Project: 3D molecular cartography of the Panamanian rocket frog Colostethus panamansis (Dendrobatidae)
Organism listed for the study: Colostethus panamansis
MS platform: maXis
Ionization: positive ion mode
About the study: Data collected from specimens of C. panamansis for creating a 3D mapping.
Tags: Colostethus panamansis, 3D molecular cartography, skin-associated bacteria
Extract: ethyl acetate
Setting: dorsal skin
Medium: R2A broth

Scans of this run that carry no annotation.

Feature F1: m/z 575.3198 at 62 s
m (5 to 25%): m/z 214.132 217.150 232.140 378.213 396.225 539.298 557.308 575.317
s (over 25%): m/z 216.143 234.156

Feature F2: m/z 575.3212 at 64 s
m (5 to 25%): m/z 217.144 232.140 378.211 396.224 397.225 539.297 557.305
s (over 25%): m/z 216.143 234.155 575.322

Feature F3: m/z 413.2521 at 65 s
w (up to 5%): m/z 199.135 306.147
m (5 to 25%): m/z 198.131 217.146 232.143 377.230 395.241 413.252
s (over 25%): m/z 216.144 234.157

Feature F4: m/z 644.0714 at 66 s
m (5 to 25%): m/z 122.937 174.955 207.069 242.948 258.929 274.903 300.924 394.915 641.344
s (over 25%): m/z 644.067

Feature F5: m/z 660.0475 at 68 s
m (5 to 25%): m/z 174.955 248.902 378.934
s (over 25%): m/z 122.936 190.927 206.907 226.973 242.947 258.923 657.347

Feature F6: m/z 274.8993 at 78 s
m (5 to 25%): m/z 124.918 124.937 137.069 137.085 143.043 190.115 202.116 238.144 240.192
s (over 25%): m/z 122.935

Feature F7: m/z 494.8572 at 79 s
m (5 to 25%): m/z 124.934 190.930 206.907 211.124 253.141 274.898 331.178
s (over 25%): m/z 122.936 373.195 493.246

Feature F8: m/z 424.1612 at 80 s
w (up to 5%): m/z 191.100 260.079 262.092 262.140 273.172 388.133
m (5 to 25%): m/z 122.936 206.905 304.104
s (over 25%): m/z 424.161

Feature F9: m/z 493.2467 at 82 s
m (5 to 25%): m/z 148.087 211.127 253.140 343.180 355.184 443.227 457.222
s (over 25%): m/z 331.182 373.193 493.247

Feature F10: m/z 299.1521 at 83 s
w (up to 5%): m/z 180.097 181.112 264.133
m (5 to 25%): m/z 137.082 149.082 209.109 263.124 281.138
s (over 25%): m/z 179.095 299.150

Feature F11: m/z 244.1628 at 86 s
m (5 to 25%): m/z 98.069 137.082 140.083 167.099 186.114 228.145 244.163
s (over 25%): m/z 155.097 157.112 185.109

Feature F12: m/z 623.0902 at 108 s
m (5 to 25%): m/z 331.984 394.009 414.016 416.014 456.031 476.038
s (over 25%): m/z 478.034 540.057 558.068 623.090

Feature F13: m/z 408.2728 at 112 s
m (5 to 25%): m/z 352.219
s (over 25%): m/z 128.082 181.151 225.145 227.160 255.157 258.203 324.224 325.225 354.236

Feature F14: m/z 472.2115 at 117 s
s (over 25%): m/z 226.094 246.116 274.116 288.135 292.131 305.142 316.132 334.144 418.172 436.183

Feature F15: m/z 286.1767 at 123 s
m (5 to 25%): m/z 136.088 138.103 139.062 182.117 210.115 269.152
s (over 25%): m/z 181.114 209.112 227.124 286.180

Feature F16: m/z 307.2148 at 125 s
m (5 to 25%): m/z 126.103 128.120 164.122 176.123 198.131 224.170 225.146 243.154 271.189
s (over 25%): m/z 223.166

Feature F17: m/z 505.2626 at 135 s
m (5 to 25%): m/z 263.125 451.219
s (over 25%): m/z 112.060 189.102 205.117 233.115 235.131 253.145 286.167 421.211

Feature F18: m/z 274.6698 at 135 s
m (5 to 25%): m/z 116.081 120.091 128.079 158.104 159.090 186.107
s (over 25%): m/z 175.135 215.156 257.186 272.191

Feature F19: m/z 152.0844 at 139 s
w (up to 5%): m/z 95.073 97.038 127.050 152.088
m (5 to 25%): m/z 106.074 107.083 108.052 124.087 135.074
s (over 25%): m/z 134.071

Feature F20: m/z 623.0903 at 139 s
m (5 to 25%): m/z 331.984 394.007 414.015 456.028 476.038 541.059
s (over 25%): m/z 478.035 540.058 558.070 623.091

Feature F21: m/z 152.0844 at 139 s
w (up to 5%): m/z 111.067 137.063 150.064
m (5 to 25%): m/z 96.099 106.074 109.058 124.088 135.076 152.085
s (over 25%): m/z 134.072

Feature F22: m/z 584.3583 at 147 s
m (5 to 25%): m/z 350.238 386.264 549.336
s (over 25%): m/z 241.176 243.194 338.241 530.326 548.331 566.336 584.357

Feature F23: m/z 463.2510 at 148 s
m (5 to 25%): m/z 167.100
s (over 25%): m/z 155.099 205.115 233.113 235.127 253.144 254.144 263.122 304.158 379.200

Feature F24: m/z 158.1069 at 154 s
w (up to 5%): m/z 95.062 110.079 131.077
m (5 to 25%): m/z 113.099 136.064 140.965 141.079 142.084
s (over 25%): m/z 112.097 158.107

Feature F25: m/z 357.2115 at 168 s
m (5 to 25%): m/z 140.080 143.092 171.094 336.188 354.204 357.212
s (over 25%): m/z 127.098 155.098 187.125 244.153

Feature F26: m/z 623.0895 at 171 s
m (5 to 25%): m/z 394.007 414.013 416.011 456.029 476.039 541.057
s (over 25%): m/z 478.035 540.056 558.070 623.090

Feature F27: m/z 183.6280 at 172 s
w (up to 5%): m/z 110.108 112.123 127.043 140.077
m (5 to 25%): m/z 111.087 114.062 138.073 154.150
s (over 25%): m/z 110.081 156.090

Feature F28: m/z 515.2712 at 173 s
m (5 to 25%): m/z 152.093 187.091 197.116 223.084 294.146 386.214 387.219 456.225
s (over 25%): m/z 155.061 515.269

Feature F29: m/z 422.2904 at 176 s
m (5 to 25%): m/z 137.120 255.194 273.172 339.244
s (over 25%): m/z 195.168 225.144 241.176 243.200 338.237 422.293

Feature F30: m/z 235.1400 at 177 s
m (5 to 25%): m/z 120.070 121.051 138.078 162.120 164.135 176.132 207.140 209.154
s (over 25%): m/z 110.081 235.140

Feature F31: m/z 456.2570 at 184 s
m (5 to 25%): m/z 112.062 155.094 225.146 268.159 343.197 360.195
s (over 25%): m/z 171.095 189.104 286.164 456.262

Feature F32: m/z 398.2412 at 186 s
m (5 to 25%): m/z 179.157 224.181 251.176 365.176 380.055 382.228 398.245
s (over 25%): m/z 110.081 178.148 223.175

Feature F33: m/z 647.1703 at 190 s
w (up to 5%): m/z 255.164 312.186 325.091 426.231 456.260
m (5 to 25%): m/z 113.065 213.038 324.087 644.072
s (over 25%): m/z 112.061

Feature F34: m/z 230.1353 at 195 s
m (5 to 25%): m/z 116.083 167.099 182.112 185.125 196.077 200.120
s (over 25%): m/z 141.078 184.125 195.056 230.135

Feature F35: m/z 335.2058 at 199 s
m (5 to 25%): m/z 112.098 130.064 173.145 192.123 198.134 209.110 214.149
s (over 25%): m/z 159.126 189.104 335.209

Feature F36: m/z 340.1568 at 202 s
m (5 to 25%): m/z 161.083 178.087 240.105 255.154 258.124 304.135 322.153
s (over 25%): m/z 210.094 256.108 276.132

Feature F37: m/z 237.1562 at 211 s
m (5 to 25%): m/z 111.083 122.075 123.090 136.089 136.124 209.157 220.129
s (over 25%): m/z 110.082 164.132 237.157

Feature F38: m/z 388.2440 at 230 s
m (5 to 25%): m/z 125.083 180.137 305.198 316.195 334.208 352.216
s (over 25%): m/z 179.135 207.133 209.147 304.194

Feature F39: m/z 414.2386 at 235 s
m (5 to 25%): m/z 127.097 142.064 183.100 190.109 211.128 254.140 343.191
s (over 25%): m/z 155.095 189.106 286.168

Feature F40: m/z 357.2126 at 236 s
m (5 to 25%): m/z 127.099 155.095 188.127 209.110 286.173 306.178
s (over 25%): m/z 164.095 187.124 244.152 357.215

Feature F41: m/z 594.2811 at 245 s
m (5 to 25%): m/z 150.070 180.081 207.095 251.096 278.140 352.146 510.235
s (over 25%): m/z 189.103 322.134 370.164

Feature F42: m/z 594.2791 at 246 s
m (5 to 25%): m/z 180.084 219.098 251.092 255.120 278.142 281.099 308.156 510.236
s (over 25%): m/z 189.104 322.138

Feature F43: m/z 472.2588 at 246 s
m (5 to 25%): m/z 115.096 170.058 187.125 205.104 209.114 240.170 251.139 268.166
s (over 25%): m/z 343.206 472.260

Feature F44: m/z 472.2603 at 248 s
m (5 to 25%): m/z 102.065 187.086 209.110 226.143 240.169 245.151
s (over 25%): m/z 205.100 268.166 343.200 472.259

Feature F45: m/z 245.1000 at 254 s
w (up to 5%): m/z 103.050 127.061 134.087 152.086 153.121 163.080 169.078
m (5 to 25%): m/z 96.019 99.064
s (over 25%): m/z 113.045

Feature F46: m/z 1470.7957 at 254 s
m (5 to 25%): m/z 245.099 590.933 882.881
s (over 25%): m/z 196.980 294.966 392.953 490.937 588.924 686.904 784.891

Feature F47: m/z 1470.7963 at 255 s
w (up to 5%): m/z 590.938
m (5 to 25%): m/z 882.878 980.868
s (over 25%): m/z 196.978 294.966 392.951 490.938 588.925 686.910 784.900

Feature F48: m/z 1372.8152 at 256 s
w (up to 5%): m/z 387.195 492.954
m (5 to 25%): m/z 590.922 686.918 784.900
s (over 25%): m/z 196.979 294.965 392.953 490.938 588.925

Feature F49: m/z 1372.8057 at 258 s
w (up to 5%): m/z 374.187 784.901
m (5 to 25%): m/z 98.992 686.913 882.868
s (over 25%): m/z 196.979 294.966 392.952 490.938 588.922

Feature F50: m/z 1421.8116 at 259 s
m (5 to 25%): m/z 343.089 784.892 882.884 1176.813
s (over 25%): m/z 196.979 294.965 392.951 490.940 588.924 686.913

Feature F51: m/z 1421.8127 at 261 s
m (5 to 25%): m/z 343.088 686.917 784.895 882.880 980.881
s (over 25%): m/z 196.980 294.966 392.952 490.938 588.923

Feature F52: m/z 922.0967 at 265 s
m (5 to 25%): m/z 116.030 234.938 286.162 332.917 350.925 435.041 448.921 678.024
s (over 25%): m/z 430.905 922.099

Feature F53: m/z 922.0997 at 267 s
w (up to 5%): m/z 334.700 528.884
m (5 to 25%): m/z 196.979 234.941 240.948 332.922 350.925 448.923
s (over 25%): m/z 430.903 922.099

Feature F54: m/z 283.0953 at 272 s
w (up to 5%): m/z 164.081 205.945
m (5 to 25%): m/z 117.069 157.111 167.106 186.117 249.894
s (over 25%): m/z 111.103 139.099 185.110

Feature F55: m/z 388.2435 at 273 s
m (5 to 25%): m/z 167.098 208.130 210.153 275.166 305.200
s (over 25%): m/z 179.133 207.133 209.146 304.194 334.207

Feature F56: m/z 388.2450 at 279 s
m (5 to 25%): m/z 180.138 208.136 305.195 334.206 352.223
s (over 25%): m/z 179.136 207.135 209.149 238.177 304.193

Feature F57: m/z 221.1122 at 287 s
m (5 to 25%): m/z 104.057 106.020 131.059 131.077 159.078 175.103
s (over 25%): m/z 130.078 132.057 157.094 158.074

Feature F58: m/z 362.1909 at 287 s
m (5 to 25%): m/z 141.086 142.098 148.077 152.071 156.092 171.056 209.111 215.115
s (over 25%): m/z 187.125 263.107

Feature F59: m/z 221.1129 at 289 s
m (5 to 25%): m/z 133.068 136.943 156.081 159.077 175.105 190.976
s (over 25%): m/z 130.077 132.057 157.092 158.073

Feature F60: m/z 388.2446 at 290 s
m (5 to 25%): m/z 180.139 210.153 305.198 334.205 352.222
s (over 25%): m/z 179.134 207.132 209.148 238.178 304.194
